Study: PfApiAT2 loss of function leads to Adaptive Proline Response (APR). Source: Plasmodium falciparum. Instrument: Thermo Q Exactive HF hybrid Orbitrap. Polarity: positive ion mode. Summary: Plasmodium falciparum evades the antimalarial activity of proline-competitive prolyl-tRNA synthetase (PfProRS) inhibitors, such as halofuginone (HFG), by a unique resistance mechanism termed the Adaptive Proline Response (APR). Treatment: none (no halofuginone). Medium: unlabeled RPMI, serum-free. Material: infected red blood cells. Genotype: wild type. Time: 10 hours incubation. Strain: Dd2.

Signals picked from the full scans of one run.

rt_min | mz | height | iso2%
13.49 | 200.201 | 3.3e5 | -
13.50 | 186.214 | 6.1e5 | -
13.50 | 146.980 | 3.6e5 | -
13.50 | 187.218 | 3.0e5 | -
13.50 | 72.081 | 1.0e6 | -
13.51 | 112.112 | 8.2e5 | -
13.51 | 146.159 | 2.6e5 | -
13.52 | 118.086 | 1.4e6 | -
13.52 | 118.065 | 7.3e5 | -
13.53 | 163.133 | 1.9e6 | -
13.54 | 186.213 | 6.7e5 | -
13.55 | 124.087 | 4.0e5 | -
13.56 | 214.081 | 4.5e5 | -
13.56 | 187.218 | 3.5e5 | -
13.56 | 214.079 | 4.2e5 | -
13.57 | 124.087 | 3.1e5 | -
13.58 | 187.218 | 3.0e5 | -
13.58 | 130.142 | 2.9e5 | -
13.58 | 146.171 | 2.4e5 | -
13.58 | 215.089 | 3.2e5 | -
13.59 | 146.154 | 2.5e5 | -
13.60 | 163.133 | 1.8e6 | -
13.60 | 112.112 | 8.7e5 | -
13.60 | 186.230 | 7.4e5 | -
13.60 | 124.087 | 3.4e5 | -
13.60 | 118.086 | 1.3e6 | -
13.60 | 131.162 | 8.0e5 | -
13.61 | 159.969 | 3.9e5 | -
13.65 | 203.223 | 1.5e6 | -
13.66 | 125.986 | 1.1e6 | -
13.66 | 72.081 | 8.3e5 | -
13.66 | 124.087 | 3.8e5 | -
13.68 | 187.218 | 3.4e5 | -
13.70 | 187.218 | 2.9e5 | -
13.76 | 759.449 | 3.1e5 | -
13.76 | 798.157 | 2.8e5 | -
13.76 | 759.599 | 2.4e5 | -
13.77 | 794.569 | 3.4e5 | -
13.77 | 759.497 | 3.3e5 | -
13.77 | 796.735 | 2.6e5 | -
13.77 | 798.471 | 2.4e5 | -
13.79 | 758.798 | 2.4e5 | -
13.80 | 722.193 | 4.4e5 | -
13.81 | 720.379 | 3.7e5 | -
13.81 | 756.297 | 2.8e5 | -
13.81 | 799.470 | 3.0e5 | -
13.81 | 722.427 | 2.7e5 | -
13.81 | 720.619 | 2.6e5 | -
13.82 | 759.349 | 3.3e5 | -
13.82 | 722.475 | 5.2e5 | -
13.82 | 796.311 | 4.3e5 | -
13.82 | 759.447 | 4.3e5 | -
13.82 | 756.687 | 3.4e5 | -
13.82 | 799.263 | 3.4e5 | -
13.82 | 765.453 | 2.9e5 | -
13.82 | 631.292 | 2.8e5 | -
13.83 | 796.420 | 3.8e5 | -
13.83 | 799.366 | 3.2e5 | -
13.83 | 796.574 | 2.5e5 | -
13.83 | 754.397 | 4.0e5 | -
13.83 | 658.523 | 2.6e5 | -
13.84 | 758.600 | 6.2e5 | -
13.84 | 794.737 | 2.9e5 | -
13.84 | 719.855 | 2.7e5 | -
13.84 | 759.549 | 2.6e5 | -
13.84 | 795.684 | 2.4e5 | -
13.84 | 793.155 | 2.4e5 | -
13.84 | 756.296 | 3.3e5 | -
13.84 | 658.479 | 2.7e5 | -
13.84 | 798.631 | 2.5e5 | -
13.84 | 798.155 | 4.8e5 | -
13.84 | 794.998 | 2.8e5 | -
13.84 | 797.574 | 2.6e5 | -
13.85 | 658.567 | 6.3e5 | -
13.85 | 796.788 | 6.2e5 | -
13.85 | 729.004 | 3.2e5 | -
13.85 | 765.351 | 3.1e5 | -
13.85 | 794.052 | 2.8e5 | -
13.85 | 758.198 | 4.0e5 | -
13.85 | 798.103 | 3.9e5 | -
13.85 | 797.998 | 3.9e5 | -
13.85 | 722.237 | 3.8e5 | -
13.85 | 755.687 | 3.2e5 | -
13.85 | 795.621 | 2.4e5 | -
13.86 | 756.643 | 4.2e5 | -
13.86 | 799.158 | 3.1e5 | -
13.86 | 686.634 | 2.7e5 | -
13.86 | 798.578 | 3.6e5 | -
13.86 | 754.449 | 3.3e5 | -
13.86 | 758.648 | 3.2e5 | -
13.86 | 722.667 | 3.0e5 | -
13.86 | 756.947 | 2.5e5 | -
13.86 | 759.596 | 2.4e5 | -
13.87 | 796.206 | 5.6e5 | -
13.87 | 757.749 | 4.4e5 | -
13.87 | 798.524 | 4.0e5 | -
13.87 | 795.415 | 3.4e5 | -
13.87 | 631.334 | 3.0e5 | -
13.87 | 720.238 | 2.7e5 | -
13.87 | 754.295 | 2.7e5 | -
